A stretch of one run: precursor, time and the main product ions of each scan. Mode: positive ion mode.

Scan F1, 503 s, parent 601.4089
583.241  999
584.222  937
275.042  502
292.086  485
496.228  301
585.192  277
274.072  253
310.175  200
573.279  187
468.267  139
397.150  139
328.163  137
514.157  119
316.106  105
557.243  85
257.105  85
282.227  83
293.094  71

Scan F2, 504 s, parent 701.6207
683.235  999
684.243  385
657.270  227
654.115  76
396.235  59
465.224  46
655.062  30

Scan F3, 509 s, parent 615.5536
597.194  999
598.182  236
571.203  223
288.038  130
306.039  121
572.193  95
466.306  52
397.188  48
454.258  42
599.225  41
289.071  36

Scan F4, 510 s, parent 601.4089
583.233  999
584.200  961
292.080  550
275.040  453
310.165  252
496.199  217
585.216  176
274.104  174
514.144  155
573.182  148
397.211  131
468.303  129
328.254  125
567.123  106
557.288  105
586.212  79
478.281  75
574.269  70

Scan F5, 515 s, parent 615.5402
597.214  999
598.187  303
571.228  273
288.027  146
306.045  123
572.211  87
454.240  66
466.237  63
310.148  42
579.028  41
467.230  40
599.158  40
397.214  36

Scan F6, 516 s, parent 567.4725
549.081  999
531.090  909
532.095  370
550.101  332
533.097  80
513.099  78
551.000  73
514.160  36

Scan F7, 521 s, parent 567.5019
549.100  999
531.079  380
550.060  331
532.101  132
551.052  79
513.102  38

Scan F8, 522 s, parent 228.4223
199.053  999
191.075  983
226.053  691
186.882  629
135.115  520
193.115  334
211.053  281
175.083  163
198.083  150
181.052  119
100.104  90
147.079  81
172.205  53

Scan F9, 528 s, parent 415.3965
119.088  999
295.052  220
277.064  145
120.029  113
397.115  93
127.012  80
133.044  65
117.107  59
279.083  51
296.049  51
246.936  47
398.106  32

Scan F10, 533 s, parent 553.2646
535.002  999
535.990  384
347.070  101
536.990  55
363.010  53
525.032  47
507.041  40

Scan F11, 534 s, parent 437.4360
303.083  999
419.391  144
304.024  105
419.040  93
357.053  76
159.001  73
421.164  64
429.117  58
375.178  57
366.062  50
173.022  50
418.080  49
281.085  49
269.130  48
383.088  48
373.174  46
259.047  45
349.022  43

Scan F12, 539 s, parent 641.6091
623.193  999
624.188  417
597.247  243
288.027  160
306.050  142
598.263  117
625.182  78
336.182  49
492.283  48
423.164  44
536.263  41
354.173  39
480.111  37
288.999  30

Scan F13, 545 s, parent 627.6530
610.230  999
611.268  285
338.188  228
582.262  201
522.190  138
290.014  134
609.286  128
498.205  79
583.125  79
310.146  73
209.146  72
272.074  72
272.974  67
185.045  62
356.221  61
583.279  57
226.176  55
612.224  43

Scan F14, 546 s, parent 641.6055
623.239  999
624.185  325
597.262  316
288.045  116
306.073  89
625.230  87
598.220  85
492.218  75
480.210  59
354.211  50
613.206  42
622.134  36
336.152  32

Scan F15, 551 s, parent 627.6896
610.233  999
611.193  607
338.200  225
609.281  215
582.242  203
290.096  158
522.231  143
273.080  121
272.072  110
585.259  107
583.263  104
481.178  68
310.165  64
523.251  60
599.331  58
356.186  55
612.182  55
185.039  53

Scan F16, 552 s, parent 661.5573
633.275  999
643.228  820
644.235  423
634.251  390
626.198  388
615.262  288
642.301  287
616.222  270
338.185  268
556.210  252
498.222  236
324.108  175
306.084  173
325.038  126
598.241  124
625.247  119
627.234  119
289.071  106

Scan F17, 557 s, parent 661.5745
643.250  999
633.292  622
642.240  370
644.226  351
324.056  257
626.259  248
616.296  225
338.154  200
615.282  196
556.202  184
498.270  164
627.196  133
634.229  128
598.203  124
532.227  111
557.274  87
645.162  86
528.177  81

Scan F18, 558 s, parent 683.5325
665.195  999
666.145  485
596.176  199
664.029  190
550.230  189
551.195  184
578.199  136
667.155  124
329.012  113
510.217  102
552.177  95
338.055  92
638.196  77
360.173  70
538.124  69
624.100  66
441.172  62
555.179  60

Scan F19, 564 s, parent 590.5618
572.238  999
253.070  719
338.208  540
485.220  459
573.248  402
356.194  307
425.240  304
235.019  303
503.208  234
310.146  228
457.285  201
562.305  178
209.163  161
486.311  149
253.990  132
458.287  116
542.256  90
426.277  71

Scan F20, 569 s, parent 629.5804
612.251  999
611.246  935
275.098  416
292.108  408
338.154  266
524.261  223
425.233  194
613.255  183
274.094  165
257.107  162
310.259  151
496.353  144
542.272  144
601.164  98
495.219  92
443.234  87
356.073  85
585.299  83

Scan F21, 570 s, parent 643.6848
625.251  999
599.267  286
626.219  274
288.024  128
306.058  102
600.238  86
627.208  67
482.263  59
494.306  53
615.227  47
338.208  46
289.022  33

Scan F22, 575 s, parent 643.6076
625.241  999
626.244  330
599.296  270
288.062  171
306.035  124
600.266  95
627.229  63
494.276  61
338.189  52
482.255  50
425.259  41
495.287  35
226.191  31

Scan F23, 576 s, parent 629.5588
611.254  999
612.190  613
292.069  428
275.049  404
613.198  249
524.209  220
274.082  188
338.162  162
356.195  115
496.332  103
601.233  102
585.296  97
425.256  94
581.357  91
209.167  77
276.042  76
542.173  73
316.085  70

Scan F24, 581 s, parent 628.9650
611.251  999
612.223  932
275.078  500
292.079  396
338.216  256
610.282  240
524.275  226
274.080  205
613.205  165
356.205  155
425.264  140
601.299  139
585.361  132
496.250  99
483.269  97
310.291  79
581.285  76
257.069  76

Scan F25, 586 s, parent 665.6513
534.259  999
535.255  364
516.249  216
621.260  139
504.255  116
328.075  111
360.190  110
560.198  102
517.260  92
637.240  69
443.139  65
335.062  63
622.241  59
647.285  56
536.265  50
561.240  49
197.032  46
437.253  32

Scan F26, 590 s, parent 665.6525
534.265  999
535.234  359
516.276  334
360.177  170
560.231  156
621.274  150
647.214  118
328.030  117
443.179  108
517.250  95
335.012  92
504.206  90
622.269  87
637.222  84
548.159  73
197.013  67
536.220  50
437.181  50

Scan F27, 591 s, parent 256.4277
237.156  999
227.897  807
142.116  639
235.054  543
220.057  534
168.928  532
162.928  430
239.022  423
199.053  364
229.142  112

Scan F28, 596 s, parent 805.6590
631.174  999
632.165  302
787.292  223
603.227  135
338.164  126
771.348  77
788.336  68
630.263  62
604.263  62
785.284  62
629.361  57
772.263  47
627.240  41
786.157  31

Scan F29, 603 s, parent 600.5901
426.143  999
175.034  667
582.186  563
310.177  321
338.203  279
427.246  226
583.147  163
263.046  154
590.173  106
311.165  95
584.220  95
581.011  94
494.198  94
176.035  82
399.159  78
554.169  65
483.163  59
429.324  56

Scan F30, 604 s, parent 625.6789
349.080  999
419.165  621
469.110  554
610.231  473
582.314  308
482.282  295
350.075  181
470.141  177
609.180  169
273.029  156
338.203  134
522.214  121
272.125  111
536.265  104
607.108  97
420.229  97
552.190  82
299.228  82

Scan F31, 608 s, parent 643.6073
625.248  999
626.230  395
599.282  273
288.024  127
306.076  97
600.226  83
627.239  75
338.187  52
494.210  52
482.243  45
425.236  45
615.295  42
292.095  32

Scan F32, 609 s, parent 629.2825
611.250  999
612.290  907
275.077  444
292.099  438
426.221  326
613.267  306
338.184  301
425.227  240
310.232  238
524.257  219
496.262  185
274.055  175
610.205  140
601.260  140
542.246  131
356.163  102
226.275  94
585.279  85

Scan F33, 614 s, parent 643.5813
625.235  999
626.252  326
599.260  268
288.059  165
306.057  89
600.272  85
627.235  83
338.237  72
482.277  64
494.312  59
425.254  37
598.216  35
289.053  35

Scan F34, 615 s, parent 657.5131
639.257  999
640.259  316
613.279  222
288.090  115
306.039  93
641.222  87
614.253  85
352.237  72
496.266  54
629.296  54
370.277  40
289.012  39
509.311  39
324.282  37
612.177  32

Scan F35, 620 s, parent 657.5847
639.267  999
640.286  410
613.263  286
629.286  93
614.244  92
288.055  90
306.086  80
496.257  79
352.181  69
638.180  60
370.223  56
638.356  49
570.233  37
289.062  37
568.220  36
324.180  35
641.318  34
457.308  31

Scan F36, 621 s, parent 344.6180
120.132  999
300.244  654
102.108  508
301.327  171
327.040  95
163.152  78
307.053  76
326.269  74
298.278  74
325.234  47
135.173  46
282.151  43
121.022  37
202.178  32
239.084  31

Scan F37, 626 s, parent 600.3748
426.180  999
175.082  467
582.243  303
310.191  268
427.184  223
263.038  206
338.151  115
398.153  115
583.257  80
311.158  67
399.165  51
512.247  49
487.158  42
339.144  41
176.029  41
246.071  35
581.236  34
428.126  31

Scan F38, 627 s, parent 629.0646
611.236  999
612.234  902
292.103  472
275.076  420
610.271  312
338.162  309
524.237  186
613.258  183
274.096  169
496.286  149
356.153  148
585.334  146
425.172  145
257.059  136
583.255  125
494.298  105
290.111  99
602.265  90

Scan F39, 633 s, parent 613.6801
276.064  999
542.212  826
259.110  817
338.192  587
356.206  551
524.282  538
585.298  433
496.214  403
409.267  328
595.255  302
543.221  271
586.223  217
570.337  168
316.055  167
597.290  131
525.212  120
567.273  118
569.343  113

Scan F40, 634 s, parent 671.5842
653.284  999
654.299  410
627.285  350
288.041  150
306.058  111
628.272  100
522.277  96
655.322  79
510.290  73
366.281  49
338.240  45
453.232  38
288.995  32

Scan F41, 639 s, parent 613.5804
542.204  999
524.249  989
259.051  814
276.082  706
496.309  692
338.206  676
339.217  587
585.308  552
594.967  486
596.030  447
356.216  432
597.274  429
409.173  363
260.101  328
543.254  290
569.236  272
316.111  251
185.052  246

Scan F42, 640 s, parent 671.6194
653.271  999
654.287  312
627.317  223
288.052  151
625.170  72
306.010  67
366.275  61
628.253  60
510.310  58
453.286  57
655.224  55
289.031  42
523.233  32

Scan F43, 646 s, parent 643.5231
625.258  999
626.212  381
599.271  328
288.059  175
306.049  112
600.287  101
494.242  76
627.178  71
425.287  53
615.269  46
338.218  41
482.217  38
538.241  36
526.232  34
226.237  32
289.095  32

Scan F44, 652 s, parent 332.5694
240.228  999
313.255  239
241.269  142
314.234  66
296.364  56

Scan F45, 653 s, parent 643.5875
625.263  999
626.218  317
599.266  302
288.042  158
306.045  156
600.318  130
627.222  80
289.026  58
482.218  56
425.237  44
494.236  44
464.262  36
356.213  31
338.141  31

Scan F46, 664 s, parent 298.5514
279.889  999
279.186  785
280.196  537
223.053  289
268.212  228
193.178  206
147.022  192
243.102  175
272.116  150
249.865  148
109.078  145
266.032  141
209.084  116
266.177  103
242.084  100
254.116  91
263.052  79
123.116  73

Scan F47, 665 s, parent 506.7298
349.096  999
299.112  598
381.163  335
421.177  122
350.100  109
351.100  107
300.108  106
243.070  89
192.966  82
348.128  75
382.143  70
228.092  56
259.103  44
301.152  41

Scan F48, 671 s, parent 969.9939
579.163  999
561.172  463
580.186  238
951.469  113
562.170  99
952.453  85
543.200  32

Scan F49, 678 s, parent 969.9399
579.175  999
561.170  603
580.191  213
951.473  142
562.174  113
952.499  72
543.146  55

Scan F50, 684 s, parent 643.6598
625.260  999
626.238  286
599.286  218
288.059  124
306.061  108
600.269  99
627.282  67
425.250  58
494.235  57
482.287  56
338.180  48
289.071  36

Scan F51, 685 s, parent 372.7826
328.318  999
353.212  724
120.115  630
311.233  420
326.250  387
310.350  326
351.112  256
329.260  254
268.144  205
354.354  184
327.191  181
321.897  148
162.025  138
268.300  137
355.229  132
362.147  129
319.107  127
367.213  118

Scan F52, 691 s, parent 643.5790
625.224  999
626.234  380
599.234  276
306.056  134
288.054  131
600.238  103
627.264  70
482.289  56
288.991  53
494.191  52
338.203  47
425.211  45
598.228  42
538.207  41
615.339  34
597.209  30

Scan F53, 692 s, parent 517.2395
500.175  999
499.278  878
498.324  558
349.074  485
497.262  421
391.335  407
481.100  393
359.195  384
499.031  371
457.070  334
501.585  332
507.099  323
483.292  322
220.147  321
332.070  316
366.002  307
495.219  293
330.977  283

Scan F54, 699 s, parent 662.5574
549.277  999
336.136  903
449.242  260
550.233  225
337.139  212
354.151  109
218.107  100
450.234  65
236.071  53
551.220  43

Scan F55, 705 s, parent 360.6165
268.296  999
269.221  203
341.282  179

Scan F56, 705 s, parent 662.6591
549.254  999
336.103  973
449.227  410
550.237  231
337.154  178
354.182  171
551.262  127
450.228  90
481.226  72
218.040  59
338.143  40
467.216  37
495.255  34
219.064  33

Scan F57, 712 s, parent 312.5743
109.061  999
151.054  958
295.154  721
165.123  716
172.162  641
142.854  591
123.057  565
223.084  553
308.803  545
205.112  489
207.255  488
137.062  476
294.188  473
286.866  449
173.117  433
203.209  415
149.991  397
283.207  352

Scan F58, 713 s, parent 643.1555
625.242  999
626.221  351
599.247  324
288.029  140
624.072  78
494.283  73
306.033  71
600.262  69
482.257  63
622.974  60
425.193  60
598.240  45
289.031  36
338.201  32
269.039  30

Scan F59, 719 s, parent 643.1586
625.237  999
626.233  360
599.264  251
288.000  145
600.265  111
306.033  100
494.287  88
338.211  74
289.066  50
425.260  43
482.236  43
597.189  39
615.239  36
623.980  33
255.208  31
270.078  31
598.325  31
443.171  30

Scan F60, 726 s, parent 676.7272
563.274  999
336.148  878
350.190  496
549.259  469
463.243  282
564.249  249
337.139  195
449.244  166
354.135  119
218.104  107
351.221  106
232.098  96
550.229  96
464.286  68
481.195  33
368.181  33
236.136  31

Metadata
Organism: Fungi
Mass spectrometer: amaZon X
Preparation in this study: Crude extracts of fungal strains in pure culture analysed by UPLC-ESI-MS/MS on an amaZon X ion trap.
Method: UPLC-ESI-MS/MS, amaZon X
Material: crude extract of pure fungal culture
Setting: root endosphere isolate
Data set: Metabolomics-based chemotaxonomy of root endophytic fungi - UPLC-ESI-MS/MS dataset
